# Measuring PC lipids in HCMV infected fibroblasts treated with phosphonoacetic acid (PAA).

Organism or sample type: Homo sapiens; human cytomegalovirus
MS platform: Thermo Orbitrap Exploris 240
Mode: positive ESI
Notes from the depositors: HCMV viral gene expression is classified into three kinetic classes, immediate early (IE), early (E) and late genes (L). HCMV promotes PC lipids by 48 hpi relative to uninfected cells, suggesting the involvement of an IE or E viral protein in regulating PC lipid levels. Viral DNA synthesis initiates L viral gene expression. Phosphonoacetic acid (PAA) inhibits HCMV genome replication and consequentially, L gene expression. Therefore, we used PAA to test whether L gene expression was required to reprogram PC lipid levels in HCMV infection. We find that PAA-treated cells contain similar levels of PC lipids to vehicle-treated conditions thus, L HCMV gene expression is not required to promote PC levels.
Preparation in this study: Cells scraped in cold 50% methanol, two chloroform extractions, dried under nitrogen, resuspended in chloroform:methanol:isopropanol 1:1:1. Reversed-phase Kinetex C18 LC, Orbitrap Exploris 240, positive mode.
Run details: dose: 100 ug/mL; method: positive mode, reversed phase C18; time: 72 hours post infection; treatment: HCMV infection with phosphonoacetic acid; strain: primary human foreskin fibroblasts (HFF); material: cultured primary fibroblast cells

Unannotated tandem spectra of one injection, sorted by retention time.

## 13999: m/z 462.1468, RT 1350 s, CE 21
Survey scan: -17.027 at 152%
| m/z | rel. int. |
|---|---|
| 68.917 | 89 |
| 115.121 | 97 |
| 227.953 | 96 |
| 402.102 | 97 |
| 445.114 | 95 |
| 457.741 | 100 |

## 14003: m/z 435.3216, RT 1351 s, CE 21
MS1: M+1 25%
| m/z | rel. int. |
|---|---|
| 60.053 | 96 |
| 92.982 | 91 |
| 96.890 | 90 |
| 203.809 | 95 |
| 215.923 | 88 |
| 292.065 | 97 |
| 323.802 | 90 |
| 338.123 | 90 |
| 349.221 | 100 |
| 416.209 | 99 |

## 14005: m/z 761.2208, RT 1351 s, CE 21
| m/z | rel. int. |
|---|---|
| 97.017 | 7 |
| 184.073 | 49 |
| 299.062 | 11 |
| 300.062 | 9 |
| 302.271 | 8 |
| 319.244 | 9 |
| 531.864 | 8 |
| 761.220 | 100 |

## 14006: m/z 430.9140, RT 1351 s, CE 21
| m/z | rel. int. |
|---|---|
| 64.977 | 15 |
| 75.090 | 14 |
| 111.865 | 15 |
| 150.812 | 15 |
| 158.964 | 100 |
| 164.921 | 17 |
| 181.780 | 14 |
| 182.016 | 17 |
| 182.139 | 17 |
| 203.086 | 91 |
| 255.177 | 18 |
| 294.878 | 20 |

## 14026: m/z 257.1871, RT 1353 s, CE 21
| m/z | rel. int. |
|---|---|
| 63.890 | 4 |
| 66.019 | 3 |
| 85.986 | 3 |
| 195.013 | 10 |
| 254.850 | 4 |
| 257.187 | 100 |

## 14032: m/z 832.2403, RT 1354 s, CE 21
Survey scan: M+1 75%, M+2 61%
| m/z | rel. int. |
|---|---|
| 149.045 | 6 |
| 221.084 | 12 |
| 239.096 | 9 |
| 281.011 | 6 |
| 281.051 | 14 |
| 299.063 | 14 |
| 355.070 | 57 |
| 359.030 | 7 |
| 394.372 | 5 |
| 415.038 | 6 |
| 612.122 | 6 |
| 802.675 | 6 |
| 823.436 | 5 |
| 832.241 | 100 |

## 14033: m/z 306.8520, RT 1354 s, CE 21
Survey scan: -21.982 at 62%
| m/z | rel. int. |
|---|---|
| 53.054 | 9 |
| 113.050 | 7 |
| 117.152 | 7 |
| 155.906 | 8 |
| 164.921 | 70 |
| 178.094 | 7 |
| 209.071 | 7 |
| 243.800 | 7 |
| 250.251 | 8 |
| 258.156 | 7 |
| 259.176 | 6 |
| 263.109 | 7 |
| 306.852 | 100 |

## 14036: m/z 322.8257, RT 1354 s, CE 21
| m/z | rel. int. |
|---|---|
| 52.993 | 20 |
| 83.082 | 19 |
| 87.973 | 23 |
| 112.016 | 17 |
| 122.945 | 19 |
| 175.006 | 18 |
| 176.935 | 17 |
| 180.894 | 79 |
| 322.825 | 100 |

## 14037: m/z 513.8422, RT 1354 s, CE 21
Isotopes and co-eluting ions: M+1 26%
| m/z | rel. int. |
|---|---|
| 133.924 | 100 |
| 142.062 | 85 |
| 180.075 | 94 |
| 385.071 | 84 |
| 406.174 | 80 |
| 470.974 | 76 |

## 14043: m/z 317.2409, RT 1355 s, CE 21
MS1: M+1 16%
| m/z | rel. int. |
|---|---|
| 78.116 | 15 |
| 90.149 | 17 |
| 101.378 | 19 |
| 102.128 | 100 |
| 109.504 | 17 |
| 260.532 | 15 |
| 273.601 | 15 |

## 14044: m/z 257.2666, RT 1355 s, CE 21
| m/z | rel. int. |
|---|---|
| 65.973 | 3 |
| 77.996 | 3 |
| 117.899 | 3 |
| 158.023 | 3 |
| 195.012 | 6 |
| 257.267 | 100 |

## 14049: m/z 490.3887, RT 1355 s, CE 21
| m/z | rel. int. |
|---|---|
| 70.280 | 88 |
| 78.376 | 84 |
| 118.981 | 79 |
| 120.348 | 83 |
| 120.693 | 100 |
| 443.725 | 73 |

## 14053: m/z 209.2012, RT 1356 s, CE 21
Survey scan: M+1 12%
| m/z | rel. int. |
|---|---|
| 149.023 | 2 |
| 206.975 | 1 |
| 209.201 | 100 |

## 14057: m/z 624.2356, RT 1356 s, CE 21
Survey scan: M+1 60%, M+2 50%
| m/z | rel. int. |
|---|---|
| 132.861 | 35 |
| 133.136 | 28 |
| 295.104 | 48 |
| 349.432 | 30 |
| 369.120 | 30 |
| 522.384 | 33 |
| 607.208 | 42 |
| 624.235 | 100 |

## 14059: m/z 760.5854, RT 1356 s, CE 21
| m/z | rel. int. |
|---|---|
| 149.045 | 14 |
| 167.056 | 21 |
| 184.073 | 83 |
| 203.086 | 61 |
| 221.084 | 19 |
| 241.091 | 11 |
| 281.051 | 26 |
| 282.054 | 14 |
| 299.062 | 34 |
| 300.064 | 17 |
| 301.059 | 30 |
| 343.016 | 10 |
| 355.070 | 24 |
| 357.068 | 18 |
| 359.029 | 12 |
| 360.029 | 13 |
| 415.035 | 14 |
| 417.034 | 15 |
| 431.086 | 15 |
| 568.901 | 12 |
| 624.965 | 11 |
| 760.584 | 100 |

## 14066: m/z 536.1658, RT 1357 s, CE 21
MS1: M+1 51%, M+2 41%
| m/z | rel. int. |
|---|---|
| 189.851 | 19 |
| 194.084 | 18 |
| 195.189 | 22 |
| 202.078 | 100 |
| 299.062 | 34 |
| 423.848 | 19 |
| 436.469 | 23 |
| 536.164 | 35 |

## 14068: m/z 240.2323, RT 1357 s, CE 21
| m/z | rel. int. |
|---|---|
| 54.991 | 12 |
| 76.016 | 12 |
| 168.175 | 20 |
| 175.202 | 12 |
| 177.222 | 14 |
| 202.078 | 78 |
| 203.084 | 17 |
| 211.061 | 13 |
| 240.232 | 100 |

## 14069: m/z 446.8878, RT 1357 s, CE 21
| m/z | rel. int. |
|---|---|
| 57.945 | 18 |
| 60.077 | 17 |
| 61.967 | 17 |
| 79.887 | 17 |
| 202.078 | 100 |
| 372.939 | 18 |

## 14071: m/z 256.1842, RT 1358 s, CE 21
| m/z | rel. int. |
|---|---|
| 53.956 | 1 |
| 91.885 | 1 |
| 125.107 | 1 |
| 158.939 | 1 |
| 176.044 | 1 |
| 180.892 | 1 |
| 194.009 | 12 |
| 202.078 | 3 |
| 203.085 | 1 |
| 226.013 | 1 |
| 256.184 | 100 |

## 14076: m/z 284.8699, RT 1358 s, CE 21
| m/z | rel. int. |
|---|---|
| 80.948 | 15 |
| 86.975 | 10 |
| 103.854 | 13 |
| 116.966 | 12 |
| 159.013 | 11 |
| 164.921 | 100 |
| 202.078 | 64 |
| 266.868 | 11 |
| 284.869 | 40 |

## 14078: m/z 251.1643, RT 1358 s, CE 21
| m/z | rel. int. |
|---|---|
| 55.962 | 9 |
| 127.933 | 10 |
| 133.905 | 11 |
| 202.078 | 56 |
| 223.076 | 11 |
| 251.164 | 100 |

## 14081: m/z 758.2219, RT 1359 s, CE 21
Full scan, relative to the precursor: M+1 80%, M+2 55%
| m/z | rel. int. |
|---|---|
| 82.113 | 3 |
| 149.044 | 5 |
| 167.056 | 3 |
| 185.162 | 3 |
| 202.078 | 11 |
| 221.085 | 5 |
| 239.096 | 6 |
| 281.051 | 13 |
| 299.062 | 29 |
| 341.018 | 4 |
| 344.975 | 3 |
| 355.071 | 12 |
| 359.027 | 13 |
| 415.036 | 11 |
| 429.089 | 13 |
| 475.004 | 3 |
| 503.108 | 13 |
| 547.340 | 3 |
| 758.221 | 100 |

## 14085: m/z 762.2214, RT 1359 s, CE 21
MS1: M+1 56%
| m/z | rel. int. |
|---|---|
| 202.078 | 100 |
| 220.888 | 15 |
| 251.147 | 16 |
| 256.981 | 16 |
| 284.224 | 18 |
| 490.985 | 17 |
| 577.518 | 32 |
| 762.216 | 87 |

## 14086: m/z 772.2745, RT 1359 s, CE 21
| m/z | rel. int. |
|---|---|
| 104.017 | 19 |
| 202.078 | 100 |
| 232.896 | 19 |
| 331.733 | 21 |
| 772.276 | 30 |

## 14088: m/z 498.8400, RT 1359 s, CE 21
| m/z | rel. int. |
|---|---|
| 52.972 | 21 |
| 202.077 | 100 |
| 211.245 | 21 |
| 275.734 | 23 |
| 362.865 | 35 |

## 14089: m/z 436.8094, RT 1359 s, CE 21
| m/z | rel. int. |
|---|---|
| 65.235 | 16 |
| 70.858 | 16 |
| 149.212 | 16 |
| 158.680 | 14 |
| 164.920 | 100 |
| 194.386 | 20 |
| 207.654 | 19 |
| 299.145 | 18 |

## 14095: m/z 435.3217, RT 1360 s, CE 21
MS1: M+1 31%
| m/z | rel. int. |
|---|---|
| 71.003 | 95 |
| 127.005 | 83 |
| 136.049 | 100 |
| 197.213 | 95 |
| 279.808 | 88 |
| 420.696 | 95 |

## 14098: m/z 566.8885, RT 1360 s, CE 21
| m/z | rel. int. |
|---|---|
| 94.268 | 87 |
| 106.710 | 80 |
| 122.461 | 80 |
| 126.008 | 83 |
| 161.493 | 89 |
| 228.673 | 89 |
| 430.853 | 100 |
| 481.100 | 90 |

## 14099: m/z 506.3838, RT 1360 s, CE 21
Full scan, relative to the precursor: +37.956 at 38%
| m/z | rel. int. |
|---|---|
| 56.052 | 85 |
| 79.065 | 90 |
| 226.017 | 100 |
| 267.110 | 93 |

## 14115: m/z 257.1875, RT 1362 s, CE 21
| m/z | rel. int. |
|---|---|
| 59.929 | 5 |
| 143.892 | 5 |
| 166.948 | 5 |
| 195.012 | 8 |
| 237.166 | 5 |
| 257.188 | 100 |

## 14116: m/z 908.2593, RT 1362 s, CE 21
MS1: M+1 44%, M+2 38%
| m/z | rel. int. |
|---|---|
| 103.007 | 18 |
| 148.864 | 16 |
| 242.740 | 17 |
| 307.244 | 16 |
| 319.211 | 21 |
| 376.954 | 18 |
| 415.930 | 19 |
| 668.423 | 17 |
| 671.067 | 17 |
| 908.260 | 100 |

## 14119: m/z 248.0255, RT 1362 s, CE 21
| m/z | rel. int. |
|---|---|
| 78.243 | 6 |
| 101.374 | 6 |
| 102.297 | 6 |
| 109.168 | 6 |
| 122.746 | 8 |
| 158.287 | 7 |
| 174.973 | 22 |
| 193.325 | 7 |
| 215.993 | 7 |
| 248.025 | 100 |

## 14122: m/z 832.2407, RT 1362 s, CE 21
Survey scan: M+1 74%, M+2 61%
| m/z | rel. int. |
|---|---|
| 221.085 | 12 |
| 239.095 | 13 |
| 281.052 | 16 |
| 290.026 | 7 |
| 299.062 | 19 |
| 355.070 | 69 |
| 361.895 | 9 |
| 370.932 | 7 |
| 415.037 | 13 |
| 462.111 | 6 |
| 494.589 | 7 |
| 832.239 | 100 |

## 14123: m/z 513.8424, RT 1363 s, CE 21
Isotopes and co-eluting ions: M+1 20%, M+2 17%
| m/z | rel. int. |
|---|---|
| 134.016 | 100 |
| 282.232 | 75 |
| 333.915 | 100 |
| 421.031 | 97 |
| 427.089 | 98 |
| 493.281 | 95 |

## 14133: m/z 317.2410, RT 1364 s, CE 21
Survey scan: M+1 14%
| m/z | rel. int. |
|---|---|
| 65.916 | 18 |
| 70.103 | 18 |
| 76.027 | 18 |
| 102.127 | 100 |
| 139.958 | 21 |
| 283.824 | 18 |
| 291.178 | 19 |
| 299.160 | 24 |
| 307.952 | 20 |

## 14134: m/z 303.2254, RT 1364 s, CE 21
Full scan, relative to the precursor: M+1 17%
| m/z | rel. int. |
|---|---|
| 102.128 | 100 |
| 126.066 | 20 |
| 236.212 | 22 |
| 241.994 | 21 |

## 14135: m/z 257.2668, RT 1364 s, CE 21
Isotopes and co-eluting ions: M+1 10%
| m/z | rel. int. |
|---|---|
| 50.952 | 5 |
| 110.950 | 5 |
| 130.982 | 5 |
| 137.945 | 5 |
| 152.020 | 4 |
| 165.039 | 4 |
| 180.169 | 5 |
| 195.013 | 5 |
| 202.192 | 5 |
| 257.267 | 100 |

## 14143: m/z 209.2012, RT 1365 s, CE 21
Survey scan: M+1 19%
| m/z | rel. int. |
|---|---|
| 121.839 | 1 |
| 149.023 | 2 |
| 179.189 | 1 |
| 209.201 | 100 |

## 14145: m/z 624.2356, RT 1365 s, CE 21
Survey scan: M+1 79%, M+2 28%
| m/z | rel. int. |
|---|---|
| 88.860 | 27 |
| 92.969 | 26 |
| 142.082 | 26 |
| 156.942 | 32 |
| 180.870 | 28 |
| 221.084 | 51 |
| 261.766 | 27 |
| 295.103 | 36 |
| 369.123 | 35 |
| 405.849 | 27 |
| 425.249 | 29 |
| 457.265 | 29 |
| 547.830 | 33 |
| 624.234 | 100 |

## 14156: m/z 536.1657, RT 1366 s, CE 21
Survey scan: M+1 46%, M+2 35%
| m/z | rel. int. |
|---|---|
| 196.188 | 31 |
| 299.062 | 89 |
| 517.727 | 32 |
| 536.165 | 100 |

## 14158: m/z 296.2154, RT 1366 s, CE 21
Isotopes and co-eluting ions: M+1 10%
| m/z | rel. int. |
|---|---|
| 158.501 | 54 |
| 164.295 | 73 |
| 164.588 | 51 |
| 168.121 | 56 |
| 208.189 | 100 |
| 258.284 | 56 |

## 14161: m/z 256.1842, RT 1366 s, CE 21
| m/z | rel. int. |
|---|---|
| 51.000 | 1 |
| 81.110 | 1 |
| 88.076 | 1 |
| 194.009 | 10 |
| 256.184 | 100 |

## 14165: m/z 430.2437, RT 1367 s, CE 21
| m/z | rel. int. |
|---|---|
| 59.044 | 27 |
| 98.984 | 30 |
| 101.046 | 26 |
| 158.964 | 100 |
| 360.029 | 35 |
| 377.955 | 30 |
| 430.243 | 71 |

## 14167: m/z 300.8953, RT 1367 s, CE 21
| m/z | rel. int. |
|---|---|
| 164.921 | 94 |
| 168.951 | 17 |
| 180.894 | 17 |
| 187.174 | 18 |
| 203.085 | 100 |
| 260.302 | 19 |

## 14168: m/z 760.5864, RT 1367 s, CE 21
| m/z | rel. int. |
|---|---|
| 132.939 | 18 |
| 149.045 | 33 |
| 151.042 | 18 |
| 184.074 | 100 |
| 203.086 | 89 |
| 221.084 | 26 |
| 281.051 | 30 |
| 282.051 | 18 |
| 299.062 | 75 |
| 300.062 | 20 |
| 301.059 | 22 |
| 343.017 | 25 |
| 355.070 | 28 |
| 357.068 | 23 |
| 359.029 | 26 |
| 361.027 | 26 |
| 415.036 | 33 |
| 416.034 | 23 |
| 417.035 | 31 |
| 431.087 | 28 |
| 505.109 | 30 |
| 760.585 | 56 |

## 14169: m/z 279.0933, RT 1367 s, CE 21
| m/z | rel. int. |
|---|---|
| 57.070 | 7 |
| 96.867 | 7 |
| 149.023 | 100 |
| 167.034 | 28 |
| 181.009 | 8 |
| 205.138 | 7 |
| 251.071 | 9 |
| 279.093 | 47 |

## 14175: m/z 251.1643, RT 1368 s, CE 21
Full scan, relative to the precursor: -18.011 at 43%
| m/z | rel. int. |
|---|---|
| 105.934 | 11 |
| 203.086 | 63 |
| 224.193 | 12 |
| 251.164 | 100 |

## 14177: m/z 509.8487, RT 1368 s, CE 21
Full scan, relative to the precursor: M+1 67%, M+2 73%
| m/z | rel. int. |
|---|---|
| 90.028 | 96 |
| 135.055 | 91 |
| 286.213 | 93 |
| 327.851 | 100 |

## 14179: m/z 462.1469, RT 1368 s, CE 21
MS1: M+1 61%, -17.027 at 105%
| m/z | rel. int. |
|---|---|
| 76.906 | 91 |
| 164.205 | 84 |
| 169.023 | 91 |
| 288.082 | 90 |
| 301.129 | 100 |
| 422.234 | 88 |

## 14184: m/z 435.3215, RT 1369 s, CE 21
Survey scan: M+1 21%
| m/z | rel. int. |
|---|---|
| 77.898 | 96 |
| 99.077 | 89 |
| 189.903 | 94 |
| 228.882 | 100 |

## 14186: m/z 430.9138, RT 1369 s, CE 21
| m/z | rel. int. |
|---|---|
| 142.068 | 15 |
| 158.964 | 43 |
| 192.114 | 16 |
| 203.085 | 100 |
| 221.776 | 15 |
| 257.204 | 15 |
| 361.026 | 19 |

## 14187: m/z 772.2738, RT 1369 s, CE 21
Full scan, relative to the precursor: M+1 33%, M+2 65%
| m/z | rel. int. |
|---|---|
| 142.951 | 40 |
| 158.916 | 38 |
| 329.081 | 35 |
| 361.418 | 38 |
| 364.715 | 38 |
| 419.718 | 37 |
| 541.797 | 41 |
| 746.118 | 46 |
| 772.273 | 100 |

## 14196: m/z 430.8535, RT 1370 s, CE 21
| m/z | rel. int. |
|---|---|
| 71.933 | 16 |
| 98.984 | 24 |
| 141.080 | 19 |
| 158.964 | 100 |
| 202.078 | 71 |
| 302.344 | 15 |
| 430.854 | 31 |

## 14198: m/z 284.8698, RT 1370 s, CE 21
| m/z | rel. int. |
|---|---|
| 74.029 | 14 |
| 80.948 | 25 |
| 146.903 | 13 |
| 159.014 | 16 |
| 164.920 | 86 |
| 202.078 | 100 |
| 203.082 | 15 |

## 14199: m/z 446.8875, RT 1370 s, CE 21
| m/z | rel. int. |
|---|---|
| 149.023 | 43 |
| 202.077 | 100 |
| 208.255 | 23 |
| 402.761 | 21 |

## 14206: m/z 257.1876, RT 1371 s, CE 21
| m/z | rel. int. |
|---|---|
| 69.061 | 7 |
| 177.036 | 6 |
| 192.009 | 7 |
| 195.012 | 8 |
| 202.078 | 41 |
| 203.085 | 8 |
| 257.188 | 100 |

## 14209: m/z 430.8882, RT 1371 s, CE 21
| m/z | rel. int. |
|---|---|
| 61.069 | 18 |
| 67.058 | 17 |
| 98.984 | 24 |
| 108.053 | 18 |
| 158.964 | 84 |
| 202.078 | 100 |
| 203.083 | 20 |
| 211.968 | 16 |
| 312.889 | 21 |
| 352.369 | 18 |

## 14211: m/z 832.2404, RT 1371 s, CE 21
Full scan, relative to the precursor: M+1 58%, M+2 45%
| m/z | rel. int. |
|---|---|
| 163.118 | 5 |
| 202.077 | 26 |
| 221.084 | 9 |
| 225.043 | 8 |
| 239.095 | 10 |
| 251.065 | 5 |
| 281.051 | 9 |
| 299.062 | 20 |
| 355.070 | 39 |
| 415.036 | 8 |
| 446.453 | 5 |
| 457.262 | 6 |
| 526.740 | 5 |
| 599.268 | 5 |
| 832.240 | 100 |

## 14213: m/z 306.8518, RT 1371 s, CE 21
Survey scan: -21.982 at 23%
| m/z | rel. int. |
|---|---|
| 56.056 | 14 |
| 69.999 | 17 |
| 124.165 | 15 |
| 146.848 | 19 |
| 164.921 | 80 |
| 202.078 | 95 |
| 203.083 | 20 |
| 211.260 | 17 |
| 306.852 | 100 |

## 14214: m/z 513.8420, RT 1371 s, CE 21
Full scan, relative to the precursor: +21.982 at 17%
| m/z | rel. int. |
|---|---|
| 105.018 | 17 |
| 170.075 | 18 |
| 202.077 | 100 |
| 257.080 | 22 |

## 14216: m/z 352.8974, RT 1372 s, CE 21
| m/z | rel. int. |
|---|---|
| 62.045 | 20 |
| 71.939 | 21 |
| 91.861 | 19 |
| 97.079 | 17 |
| 202.077 | 100 |
| 228.191 | 17 |
| 246.882 | 18 |

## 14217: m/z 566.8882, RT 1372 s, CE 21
| m/z | rel. int. |
|---|---|
| 74.952 | 19 |
| 90.006 | 18 |
| 106.944 | 18 |
| 119.075 | 20 |
| 135.118 | 18 |
| 202.078 | 100 |
| 430.853 | 23 |

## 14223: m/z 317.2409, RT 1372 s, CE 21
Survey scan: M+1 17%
| m/z | rel. int. |
|---|---|
| 76.075 | 22 |
| 102.128 | 100 |
| 120.003 | 26 |
| 252.315 | 22 |
